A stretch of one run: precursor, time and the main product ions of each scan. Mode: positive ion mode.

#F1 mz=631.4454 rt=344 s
data = {631.4465: 0.15, 614.4244: 0.04, 613.4170: 0.10, 200.1728: 0.15, 199.1700: 1.00, 133.0865: 0.07, 89.0605: 0.04}

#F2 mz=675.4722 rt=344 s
data = {675.4720: 0.15, 658.4469: 0.05, 657.4430: 0.10, 200.1731: 0.11, 199.1697: 1.00, 133.0876: 0.07, 89.0601: 0.08}

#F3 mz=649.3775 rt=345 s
data = {649.3800: 1.00, 647.4329: 0.03, 591.3717: 0.04, 591.3193: 0.02, 520.3451: 0.02, 517.2885: 0.01, 473.2813: 0.02, 363.1662: 0.01, 347.2487: 0.01, 347.2184: 0.01, 227.1456: 0.02, 200.1735: 0.03, 199.1690: 0.02, 89.0636: 0.02}

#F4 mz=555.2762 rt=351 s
data = {555.2817: 1.00, 553.3887: 0.09, 553.2434: 0.08, 496.2768: 0.12, 495.2656: 0.12, 435.2461: 0.14, 415.2430: 0.11, 371.1562: 0.08, 189.1212: 0.08, 177.1239: 0.17, 145.1013: 0.11, 133.0859: 0.11, 125.0988: 0.09, 119.0842: 0.14}

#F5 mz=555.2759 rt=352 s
data = {555.2802: 1.00, 553.3098: 0.09, 525.3457: 0.09, 496.2719: 0.09, 495.2588: 0.13, 493.2843: 0.08, 476.2294: 0.08, 473.3615: 0.08, 319.1553: 0.09, 311.1630: 0.08, 178.1352: 0.12, 177.1219: 0.09, 131.0881: 0.11, 81.0737: 0.08}

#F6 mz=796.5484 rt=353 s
data = {796.5517: 1.00, 794.4071: 0.07, 793.5844: 0.08, 793.5286: 0.07, 793.4994: 0.06, 754.4111: 0.07, 717.2487: 0.06, 677.3688: 0.07, 555.2992: 0.06, 497.2860: 0.06, 471.2350: 0.07, 321.2581: 0.05, 177.1100: 0.06, 151.1063: 0.06}

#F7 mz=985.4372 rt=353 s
data = {983.6835: 0.40, 983.4561: 1.00, 981.4245: 0.47, 926.3880: 0.72, 925.4191: 0.54, 805.3541: 0.67, 659.2319: 0.38, 371.1647: 0.47, 363.2408: 0.63, 319.2290: 0.41, 303.1982: 0.40, 193.1063: 0.36, 165.0753: 0.48, 89.0588: 0.55}

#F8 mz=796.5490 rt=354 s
data = {796.5486: 1.00, 794.8799: 0.04, 794.4833: 0.05, 661.4911: 0.04, 645.3338: 0.04, 617.3254: 0.04, 557.3258: 0.06, 496.2721: 0.04, 454.3018: 0.28, 353.2581: 0.04, 313.2798: 0.14, 299.1541: 0.04, 173.1253: 0.04, 145.0686: 0.04}

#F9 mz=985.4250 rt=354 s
data = {983.4526: 1.00, 926.4105: 0.30, 925.3981: 0.80, 865.4023: 0.30, 746.3353: 0.33, 743.3696: 0.41, 681.8381: 0.33, 625.2986: 0.33, 423.2588: 0.60, 364.2322: 0.39, 363.2312: 0.34, 340.2979: 0.37, 249.1484: 0.39, 147.1228: 0.36}

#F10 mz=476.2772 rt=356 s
data = {476.2841: 1.00, 434.2464: 0.14, 433.2360: 0.35, 395.2238: 0.15, 381.2774: 0.09, 339.2862: 0.35, 313.2797: 0.13, 199.1245: 0.21, 194.9951: 0.13, 135.1156: 0.17, 133.0840: 0.19, 100.9317: 0.09, 89.0603: 0.35, 87.0457: 0.13}

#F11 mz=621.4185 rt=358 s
data = {621.4186: 1.00, 558.0179: 0.09, 540.0049: 0.24, 477.9900: 0.11, 475.9931: 0.10, 413.9773: 0.09, 393.9698: 0.09, 351.9613: 0.08, 331.9559: 0.11, 287.9471: 0.07, 269.9380: 0.10, 247.9337: 0.07, 245.9388: 0.13, 243.9415: 0.08}

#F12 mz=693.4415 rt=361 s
data = {693.4445: 1.00, 690.4497: 0.20, 689.4397: 0.12, 637.3133: 0.27, 635.3441: 0.14, 577.3035: 0.29, 517.2686: 0.13, 397.2362: 0.13, 371.1615: 0.17, 313.2465: 0.10, 255.2199: 0.14, 159.1187: 0.10, 131.0839: 0.12, 89.0612: 0.14}

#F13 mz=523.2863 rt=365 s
data = {523.2891: 1.00, 521.2953: 0.16, 465.2443: 0.10, 463.2723: 0.22, 425.2473: 0.07, 403.2475: 0.21, 375.2288: 0.09, 343.2255: 0.07, 245.2189: 0.07, 227.2081: 0.07, 203.1839: 0.11, 184.0709: 0.11, 133.1020: 0.13, 121.0997: 0.08}

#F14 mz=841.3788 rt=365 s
data = {841.3867: 1.00, 839.5044: 0.06, 839.4037: 0.34, 837.3931: 0.07, 782.3737: 0.10, 781.3633: 0.26, 779.3602: 0.06, 719.3610: 0.06, 541.2816: 0.07, 340.2371: 0.06, 339.2309: 0.10, 279.2140: 0.10, 197.1354: 0.08, 117.0712: 0.07}

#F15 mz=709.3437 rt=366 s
data = {709.3449: 1.00, 707.4221: 0.22, 707.3764: 0.10, 706.4631: 0.09, 650.3237: 0.15, 649.3181: 0.33, 589.3085: 0.10, 529.2819: 0.15, 469.2625: 0.19, 447.2552: 0.10, 297.2474: 0.10, 243.1552: 0.14, 133.0881: 0.11, 131.0688: 0.10}

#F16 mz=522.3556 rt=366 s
data = {522.3588: 0.96, 520.3162: 0.16, 520.2852: 0.14, 519.3177: 0.14, 519.2630: 0.16, 465.2518: 0.15, 443.2693: 0.22, 343.2265: 0.15, 204.1809: 0.25, 203.1812: 0.99, 184.0723: 1.00, 147.1165: 0.28, 119.0883: 0.20, 104.1116: 0.33}

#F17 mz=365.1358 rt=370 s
data = {365.1375: 1.00, 305.2450: 0.06, 299.2444: 0.08, 294.1433: 0.07, 282.8492: 0.11, 250.0498: 0.10, 243.0923: 0.07, 236.1194: 0.06, 199.1630: 0.07, 185.1017: 0.08, 174.9844: 0.10, 161.0675: 0.10, 99.1184: 0.11, 85.0654: 0.08}

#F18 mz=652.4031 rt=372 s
data = {652.3975: 0.82, 650.7455: 0.57, 647.0637: 0.29, 495.2545: 0.29, 291.2303: 0.41, 247.2057: 0.28, 221.1410: 0.27, 210.1185: 0.24, 188.1018: 0.22, 177.1116: 0.75, 166.0912: 0.21, 144.0774: 0.23, 133.0874: 0.92, 89.0607: 1.00}

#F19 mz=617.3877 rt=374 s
data = {407.2026: 0.17, 291.2326: 0.25, 247.2052: 0.28, 243.1521: 0.24, 221.1382: 0.26, 199.1259: 0.21, 177.1130: 0.60, 166.0916: 0.23, 155.1003: 0.20, 133.0872: 1.00, 121.0657: 0.21, 89.0606: 0.88, 87.0457: 0.23, 85.1023: 0.17}

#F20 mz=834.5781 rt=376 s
data = {834.5769: 0.54, 833.0510: 0.04, 832.5471: 0.04, 817.5548: 0.05, 228.2030: 0.15, 227.2014: 1.00, 177.1131: 0.03, 133.0866: 0.11, 89.0609: 0.07}

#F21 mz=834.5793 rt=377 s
data = {834.5792: 0.43, 228.2050: 0.13, 227.2015: 1.00, 177.1117: 0.03, 133.0867: 0.08, 89.0602: 0.08}

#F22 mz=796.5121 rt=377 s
data = {796.5117: 1.00, 794.4785: 0.03, 793.9818: 0.05, 793.4748: 0.06, 792.5600: 0.03, 595.3303: 0.03, 228.2051: 0.02, 227.2018: 0.03, 133.0853: 0.01}

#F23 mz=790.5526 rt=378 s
data = {790.5521: 0.53, 773.5289: 0.05, 228.2042: 0.15, 227.2014: 1.00, 133.0863: 0.08, 89.0611: 0.07}

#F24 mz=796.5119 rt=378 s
data = {796.5123: 1.00, 794.9891: 0.01, 794.4819: 0.02, 793.9790: 0.04, 793.4736: 0.03, 792.5580: 0.02, 595.3312: 0.03, 229.2078: 0.01, 228.2056: 0.02, 227.2001: 0.02, 89.0610: 0.02}

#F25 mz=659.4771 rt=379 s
data = {659.4774: 0.18, 642.4505: 0.05, 641.4473: 0.12, 228.2047: 0.16, 227.2013: 1.00, 133.0865: 0.06, 89.0606: 0.06}

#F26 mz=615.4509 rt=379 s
data = {615.4504: 0.20, 598.4234: 0.06, 597.4207: 0.19, 228.2050: 0.15, 227.2012: 1.00, 177.1128: 0.04, 133.0863: 0.07, 89.0604: 0.05}

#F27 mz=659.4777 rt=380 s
data = {659.4779: 0.17, 642.4520: 0.03, 641.4474: 0.11, 228.2048: 0.17, 227.2013: 1.00, 133.0868: 0.06, 89.0605: 0.06}

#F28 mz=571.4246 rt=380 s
data = {571.4241: 0.09, 554.4001: 0.05, 553.3958: 0.14, 228.2044: 0.17, 227.2011: 1.00, 133.0866: 0.04, 89.0602: 0.04}

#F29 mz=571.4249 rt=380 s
data = {571.4249: 0.13, 554.3978: 0.07, 553.3953: 0.21, 228.2048: 0.16, 227.2013: 1.00, 133.0864: 0.05, 89.0608: 0.03}

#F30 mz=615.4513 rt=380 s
data = {615.4521: 0.13, 598.4244: 0.05, 597.4229: 0.11, 228.2046: 0.16, 227.2012: 1.00, 133.0871: 0.06, 89.0605: 0.05}

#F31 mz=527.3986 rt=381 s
data = {527.3987: 0.05, 510.3729: 0.05, 509.3687: 0.16, 228.2048: 0.17, 227.2013: 1.00, 133.0865: 0.03, 89.0603: 0.04}

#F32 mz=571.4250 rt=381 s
data = {571.4246: 0.09, 554.3974: 0.05, 553.3943: 0.18, 228.2049: 0.16, 227.2015: 1.00, 133.0870: 0.04, 89.0602: 0.04}

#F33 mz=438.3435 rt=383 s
data = {438.3418: 0.03, 421.3167: 0.16, 228.2032: 0.18, 227.2013: 1.00}

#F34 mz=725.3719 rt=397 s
data = {725.3749: 1.00, 723.3968: 0.33, 722.4813: 0.08, 721.4775: 0.10, 666.3511: 0.12, 665.3552: 0.23, 663.3799: 0.06, 606.3400: 0.06, 605.3264: 0.08, 545.3088: 0.09, 485.2905: 0.08, 425.2656: 0.10, 283.2440: 0.07, 133.0848: 0.07}

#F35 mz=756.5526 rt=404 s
data = {756.5452: 0.31, 754.4070: 0.56, 753.4076: 1.00, 694.3795: 0.11, 693.3818: 0.19, 634.3605: 0.09, 633.3616: 0.11, 513.3262: 0.13, 453.2966: 0.12, 325.2723: 0.28, 308.2676: 0.11, 307.2648: 0.19, 199.1361: 0.11, 89.0609: 0.07}

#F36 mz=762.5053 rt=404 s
data = {762.5042: 1.00, 760.4799: 0.07, 759.9959: 0.06, 759.2998: 0.06, 706.4006: 0.06, 705.3812: 0.09, 645.3600: 0.12, 523.2861: 0.06, 429.2815: 0.06, 390.1943: 0.06, 283.1748: 0.06, 177.1152: 0.06, 133.0881: 0.13, 89.0617: 0.07}

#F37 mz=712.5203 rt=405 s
data = {712.5252: 1.00, 709.4305: 0.28, 709.3762: 0.16, 695.5002: 0.17, 650.3356: 0.12, 325.2773: 0.52, 307.2636: 0.56, 227.1985: 0.25, 199.1337: 0.18, 183.1351: 0.14, 177.1145: 0.28, 133.0826: 0.31, 89.0622: 0.35, 87.0440: 0.18}

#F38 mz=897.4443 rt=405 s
data = {897.4457: 1.00, 895.5909: 0.15, 895.4648: 0.35, 894.5817: 0.08, 893.5557: 0.06, 838.4271: 0.11, 837.4360: 0.10, 836.4415: 0.08, 835.4415: 0.06, 718.3909: 0.08, 717.3936: 0.07, 657.3539: 0.07, 597.3535: 0.08, 475.3213: 0.06}

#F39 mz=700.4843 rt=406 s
data = {700.4886: 0.64, 698.4402: 0.08, 697.4184: 0.13, 697.3721: 0.30, 613.3381: 0.05, 404.2345: 0.07, 335.1961: 0.08, 306.3023: 0.06, 291.2300: 0.07, 228.2049: 0.10, 227.1998: 1.00, 133.0873: 0.05, 89.0599: 0.07, 87.0462: 0.23}

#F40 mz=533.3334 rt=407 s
data = {533.3352: 1.00, 531.3864: 0.37, 530.8549: 0.07, 522.8409: 0.03, 515.3724: 0.03, 513.3298: 0.03, 475.2955: 0.03, 256.2347: 0.13, 255.2334: 0.49, 243.1576: 0.03, 227.2042: 0.07, 133.0872: 0.07, 102.0722: 0.03, 89.0580: 0.04}

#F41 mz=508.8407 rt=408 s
data = {508.8482: 0.07, 507.2935: 0.19, 506.3532: 0.05, 506.3156: 0.06, 500.3238: 0.09, 377.2146: 0.06, 256.2337: 0.24, 255.2312: 1.00, 227.2040: 0.24, 221.1437: 0.05, 211.2086: 0.05, 177.1128: 0.11, 133.0879: 0.19, 117.0926: 0.08}

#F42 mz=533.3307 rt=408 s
data = {533.3339: 1.00, 531.3902: 0.38, 531.3587: 0.26, 387.3065: 0.05, 355.2707: 0.06, 256.2405: 0.11, 255.2329: 0.60, 232.1286: 0.05, 227.1993: 0.13, 211.2155: 0.05, 188.1072: 0.05, 133.0850: 0.08, 126.0578: 0.05, 89.0610: 0.09}

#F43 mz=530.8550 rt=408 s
data = {530.8555: 0.11, 529.3391: 0.28, 529.2979: 0.22, 528.8342: 0.05, 528.3754: 0.05, 522.3507: 0.11, 338.2430: 0.05, 305.1762: 0.05, 256.2398: 0.20, 255.2307: 1.00, 211.2095: 0.09, 126.0592: 0.05, 109.1009: 0.05, 89.0603: 0.20}

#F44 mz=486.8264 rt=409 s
data = {486.8324: 0.03, 485.3048: 0.05, 478.3208: 0.04, 373.2113: 0.03, 256.2372: 0.12, 255.2313: 1.00, 211.2082: 0.04, 188.1076: 0.04, 133.0872: 0.10, 95.0876: 0.03, 89.0604: 0.11}

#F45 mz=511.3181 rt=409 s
data = {511.3175: 1.00, 509.3460: 0.03, 509.3058: 0.04, 508.8395: 0.04, 257.2422: 0.03, 256.2349: 0.11, 255.2327: 0.50, 228.2081: 0.06, 227.2011: 0.22, 133.0870: 0.07, 117.0909: 0.06, 115.0785: 0.03, 89.0605: 0.05, 87.0449: 0.03}

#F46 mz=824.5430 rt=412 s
data = {824.5432: 1.00, 820.5914: 0.01, 595.3288: 0.03, 256.2355: 0.03, 255.2327: 0.04}

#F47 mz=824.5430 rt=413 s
data = {824.5432: 1.00, 820.5912: 0.03, 595.3314: 0.02, 257.2390: 0.01, 256.2356: 0.02, 255.2313: 0.03}

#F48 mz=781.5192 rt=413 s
data = {781.5207: 0.11, 779.5133: 1.00}

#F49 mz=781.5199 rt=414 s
data = {781.5190: 0.11, 779.5132: 1.00}

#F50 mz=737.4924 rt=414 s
data = {737.4940: 0.10, 735.4868: 1.00}

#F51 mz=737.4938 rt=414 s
data = {737.4924: 0.10, 735.4870: 1.00}

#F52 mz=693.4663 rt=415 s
data = {693.4678: 0.10, 691.4614: 1.00}

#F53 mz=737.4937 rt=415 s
data = {737.4934: 0.11, 735.4877: 1.00}

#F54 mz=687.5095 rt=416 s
data = {687.5092: 0.33, 670.4827: 0.06, 669.4792: 0.16, 256.2357: 0.18, 255.2326: 1.00, 177.1131: 0.03, 133.0862: 0.06, 89.0606: 0.05}

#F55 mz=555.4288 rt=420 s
data = {555.4318: 0.09, 538.4056: 0.05, 537.4016: 0.16, 256.2367: 0.17, 255.2326: 1.00, 133.0868: 0.04}

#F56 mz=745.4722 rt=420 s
data = {745.4717: 1.00, 743.4567: 0.01, 742.5237: 0.02, 742.4686: 0.01, 741.5158: 0.02, 545.2656: 0.01, 304.1831: 0.01, 255.2331: 0.01, 228.2060: 0.02, 227.2016: 0.05, 216.1304: 0.02, 215.1256: 0.01, 177.1141: 0.01, 145.1511: 0.01}

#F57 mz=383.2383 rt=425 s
data = {383.2398: 1.00, 381.2458: 0.11, 367.2324: 0.08, 337.2392: 0.07, 310.3065: 0.06, 292.2016: 0.08, 280.9803: 0.06, 278.0436: 0.06, 209.1519: 0.07, 191.1825: 0.06, 186.2079: 0.09, 159.1133: 0.08, 125.0002: 0.08, 121.0965: 0.05}

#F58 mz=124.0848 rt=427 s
data = {124.0877: 1.00, 83.0614: 0.02}

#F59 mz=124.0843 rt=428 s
data = {124.0879: 1.00, 84.0468: 0.05, 83.0623: 0.07}

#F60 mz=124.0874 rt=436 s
data = {124.0875: 1.00, 124.0439: 0.04, 123.1144: 0.03, 123.0917: 0.17}

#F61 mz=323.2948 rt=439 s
data = {323.2917: 1.00, 321.2352: 0.06, 321.1688: 0.08, 296.1492: 0.08, 293.2418: 0.06, 267.2256: 0.05, 179.1507: 0.12, 151.1115: 0.06, 109.1016: 0.12, 85.0996: 0.10}

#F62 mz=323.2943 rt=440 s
data = {323.2969: 1.00, 321.2458: 0.14, 321.1385: 0.07, 267.2303: 0.08, 266.1369: 0.08, 249.2256: 0.06, 228.1086: 0.08, 207.1764: 0.06, 191.0256: 0.06, 165.1656: 0.06, 164.0610: 0.08, 149.0695: 0.06, 141.0925: 0.17, 105.0680: 0.06}

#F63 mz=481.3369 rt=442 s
data = {284.2660: 0.15, 283.2656: 1.00, 239.2422: 0.03, 177.1117: 0.12, 155.1010: 0.05, 133.0875: 0.17, 89.0598: 0.14}

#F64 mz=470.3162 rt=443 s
data = {470.3205: 0.19, 357.2829: 0.07, 285.2636: 0.05, 284.2684: 0.38, 283.2628: 1.00, 239.2356: 0.13, 215.1795: 0.07, 177.1051: 0.07, 135.1141: 0.06, 133.0889: 0.08, 123.1208: 0.06, 109.1002: 0.12, 89.0601: 0.17, 81.0688: 0.06}

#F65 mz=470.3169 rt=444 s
data = {470.3202: 0.13, 437.2296: 0.04, 377.2019: 0.03, 284.2677: 0.22, 283.2625: 1.00, 240.2473: 0.04, 239.2383: 0.08, 232.1316: 0.05, 188.1035: 0.04, 144.0798: 0.04, 133.0860: 0.07, 89.0628: 0.08, 85.1009: 0.04, 83.0871: 0.06}

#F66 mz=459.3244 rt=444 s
data = {457.3430: 0.07, 311.2997: 0.04, 309.1905: 0.07, 285.2734: 0.10, 284.2661: 0.33, 283.2637: 1.00, 282.2806: 0.04, 221.1386: 0.11, 177.1125: 0.18, 137.1297: 0.04, 133.0861: 0.20, 89.0620: 0.11, 85.1025: 0.06, 83.0847: 0.05}

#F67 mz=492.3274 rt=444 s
data = {490.3839: 0.09, 489.8044: 0.10, 489.3228: 0.15, 415.2620: 0.10, 375.3107: 0.12, 313.8899: 0.07, 284.2694: 0.28, 283.2636: 1.00, 255.2249: 0.07, 221.1456: 0.07, 204.1035: 0.07, 188.1044: 0.10, 177.1156: 0.11, 89.0608: 0.15}

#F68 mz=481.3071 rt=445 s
data = {481.3083: 1.00, 479.3279: 0.03, 478.3044: 0.01, 470.3068: 0.01, 351.2024: 0.01, 284.2679: 0.04, 283.2633: 0.19, 188.1054: 0.01, 177.1128: 0.05, 146.0973: 0.01, 143.1053: 0.01, 133.0864: 0.02, 89.0607: 0.03, 87.0437: 0.01}

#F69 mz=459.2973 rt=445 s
data = {459.2940: 1.00, 457.3224: 0.04, 415.2579: 0.02, 284.2653: 0.06, 283.2624: 0.61, 283.2076: 0.03, 239.2375: 0.04, 199.1319: 0.04, 177.1149: 0.05, 155.1037: 0.02, 133.0851: 0.19, 131.0710: 0.02, 89.0615: 0.15, 81.0712: 0.03}

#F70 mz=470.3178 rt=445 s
data = {467.3386: 0.07, 329.2156: 0.07, 285.2676: 0.07, 284.2660: 0.32, 283.2654: 1.00, 257.1865: 0.06, 239.2339: 0.05, 211.2073: 0.06, 177.1173: 0.07, 171.1415: 0.07, 166.0873: 0.08, 143.1551: 0.05, 95.0872: 0.08, 89.0589: 0.15}

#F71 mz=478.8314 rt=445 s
data = {472.2140: 0.06, 470.3101: 0.11, 320.1764: 0.08, 284.2692: 0.32, 283.2632: 1.00, 276.1515: 0.06, 239.2406: 0.11, 201.9114: 0.07, 196.0684: 0.06, 147.0972: 0.07, 137.1358: 0.07, 133.0846: 0.20, 119.0896: 0.06, 102.0647: 0.07}

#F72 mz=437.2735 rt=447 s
data = {435.2659: 0.17, 417.3270: 0.17, 307.6827: 0.26, 284.2682: 0.13, 283.2624: 1.00, 267.1707: 0.22, 250.1068: 0.18, 239.2390: 0.15, 177.1131: 0.23, 133.0867: 0.14, 123.1180: 0.24, 99.1203: 0.17, 98.9839: 0.65, 85.1045: 0.13}

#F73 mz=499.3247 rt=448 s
data = {499.3252: 1.00, 497.3426: 0.04, 491.8652: 0.03, 441.3272: 0.03, 309.2826: 0.03, 265.7997: 0.03, 235.1317: 0.03, 171.1366: 0.03, 133.0850: 0.04, 131.0740: 0.03, 124.0809: 0.05, 99.1177: 0.03, 89.0598: 0.04, 87.0466: 0.04}

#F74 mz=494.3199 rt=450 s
data = {494.3140: 0.51, 475.3874: 0.09, 310.2844: 0.21, 309.2767: 0.16, 284.2590: 0.10, 283.2670: 1.00, 280.2702: 0.09, 255.2306: 0.11, 177.1095: 0.16, 155.1003: 0.17, 143.0716: 0.09, 133.0848: 0.18, 119.0837: 0.10, 89.0621: 0.16}

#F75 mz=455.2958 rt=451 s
data = {455.2964: 1.00, 453.3265: 0.04, 453.0574: 0.05, 439.3214: 0.05, 436.3568: 0.05, 380.3416: 0.05, 367.1956: 0.07, 360.2734: 0.05, 312.2653: 0.05, 269.1760: 0.07, 259.1961: 0.07, 255.2137: 0.08}

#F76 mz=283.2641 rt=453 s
data = {283.2646: 1.00, 281.2967: 0.01, 259.8930: 0.01, 218.8730: 0.01, 210.1315: 0.01, 141.1423: 0.01, 116.1013: 0.01, 109.0769: 0.01, 99.0844: 0.02, 97.0633: 0.01, 85.1019: 0.02, 85.0323: 0.02}

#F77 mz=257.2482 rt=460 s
data = {257.2493: 1.00, 181.1451: 0.04, 166.1413: 0.05, 153.1224: 0.05, 145.1253: 0.04, 137.1326: 0.04, 133.0868: 0.05, 127.1141: 0.04, 109.1000: 0.04, 103.0748: 0.10, 97.1024: 0.06, 89.0595: 0.08, 85.1010: 0.07, 83.0872: 0.06}

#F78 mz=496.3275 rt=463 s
data = {496.3291: 1.00, 494.5684: 0.66, 494.3444: 0.17, 493.3315: 0.21, 485.8492: 0.15, 463.9969: 0.15, 436.3240: 0.15, 357.2551: 0.15, 344.2525: 0.15, 283.2690: 0.57, 255.2334: 0.27, 210.1202: 0.25, 133.0845: 0.16, 117.0916: 0.15}

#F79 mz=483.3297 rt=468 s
data = {483.3358: 0.79, 481.3525: 1.00, 481.1048: 0.05, 480.5409: 0.07, 450.1886: 0.06, 363.3326: 0.06, 267.9311: 0.05, 219.1726: 0.05, 202.9041: 0.05, 202.1463: 0.05, 199.1650: 0.05, 199.1422: 0.07, 153.0008: 0.05, 131.0955: 0.08}

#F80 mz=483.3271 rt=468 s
data = {483.3297: 0.37, 481.3510: 1.00, 397.1647: 0.04, 343.0193: 0.03, 299.8788: 0.04, 295.1800: 0.03, 263.1659: 0.03, 241.1618: 0.04, 201.1636: 0.05, 195.0703: 0.03, 169.0027: 0.03, 93.0661: 0.04, 89.0592: 0.04, 87.0438: 0.03}

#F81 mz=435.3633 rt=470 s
data = {433.3507: 0.11, 433.3105: 0.09, 427.1516: 0.06, 265.1187: 0.07, 229.1273: 0.06, 227.1423: 0.06, 207.1231: 0.08, 205.1174: 0.08, 196.1286: 0.06, 116.9996: 0.18, 103.0483: 0.07, 98.9847: 1.00, 98.9341: 0.07, 91.8936: 0.08}

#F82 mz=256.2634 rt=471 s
data = {256.2648: 1.00, 239.1418: 0.07, 184.0571: 0.04, 84.0807: 0.19, 81.0693: 0.10}

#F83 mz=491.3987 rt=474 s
data = {433.2481: 0.14, 377.1899: 0.15, 321.1296: 0.12, 315.3121: 0.13, 312.2986: 0.15, 311.2969: 0.96, 298.2902: 0.14, 297.2799: 1.00, 213.0864: 0.08, 199.1690: 0.08, 177.1199: 0.09, 102.0660: 0.09, 89.0619: 0.39, 84.1137: 0.07}

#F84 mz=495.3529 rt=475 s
data = {493.3386: 0.03, 312.2998: 0.22, 311.2964: 1.00, 267.2683: 0.06, 221.1395: 0.09, 199.1288: 0.04, 177.1131: 0.19, 133.0864: 0.20, 124.0822: 0.05, 89.0605: 0.24, 87.0432: 0.03}

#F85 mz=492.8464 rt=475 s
data = {312.2943: 0.11, 311.2961: 1.00, 297.2784: 0.06, 177.1140: 0.10, 133.0854: 0.15, 89.0603: 0.09, 87.0471: 0.03}

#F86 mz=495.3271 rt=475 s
data = {495.3236: 1.00, 312.2987: 0.23, 311.2949: 0.73, 267.2681: 0.04, 221.1390: 0.03, 199.1233: 0.03, 177.1147: 0.09, 175.0953: 0.03, 146.0957: 0.02, 134.0914: 0.02, 133.0857: 0.21, 95.0848: 0.03, 89.0609: 0.20, 85.1023: 0.02}

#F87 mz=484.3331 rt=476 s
data = {481.3419: 0.03, 481.2587: 0.04, 377.2152: 0.04, 313.2751: 0.07, 312.2972: 0.20, 311.2946: 1.00, 308.1518: 0.03, 267.2666: 0.10, 177.1128: 0.07, 166.0918: 0.07, 133.0891: 0.05, 115.1153: 0.05, 89.0617: 0.03, 81.0686: 0.03}

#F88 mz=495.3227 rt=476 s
data = {495.3216: 1.00, 493.3583: 0.01, 312.2957: 0.07, 311.2940: 0.35, 267.2637: 0.02, 221.1354: 0.03, 177.1127: 0.08, 175.1038: 0.01, 168.1092: 0.01, 155.0984: 0.02, 133.0844: 0.11, 89.0609: 0.11, 83.0913: 0.01}

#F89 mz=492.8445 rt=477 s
data = {433.3313: 0.09, 377.2191: 0.06, 355.3122: 0.07, 312.3003: 0.39, 311.2977: 1.00, 298.1884: 0.09, 221.0987: 0.06, 199.1183: 0.09, 177.1086: 0.13, 146.1022: 0.10, 134.0882: 0.08, 133.0873: 0.13, 111.1197: 0.06, 89.0606: 0.12}

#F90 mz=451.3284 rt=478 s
data = {313.3056: 0.08, 312.2995: 0.39, 311.2955: 1.00, 265.1699: 0.07, 221.1420: 0.05, 159.1036: 0.05, 137.1360: 0.05, 133.0890: 0.16, 97.1013: 0.05, 95.0876: 0.14, 90.0602: 0.06, 89.0609: 0.44, 85.1029: 0.09, 82.0775: 0.06}

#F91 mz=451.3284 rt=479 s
data = {415.2505: 0.05, 312.3013: 0.14, 311.2970: 1.00, 287.2345: 0.06, 267.1661: 0.05, 223.1611: 0.07, 181.1066: 0.06, 177.1108: 0.14, 133.0871: 0.27, 123.1217: 0.05, 99.1200: 0.05, 98.9855: 0.11, 97.1018: 0.06, 89.0602: 0.34}

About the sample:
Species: Homo sapiens
MS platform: maXis impact HD
Extract: 90% ethanol-water
Method: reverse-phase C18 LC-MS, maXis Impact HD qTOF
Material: stool (fecal swab)
Title: American Gut Phase 1 - Metabolomics
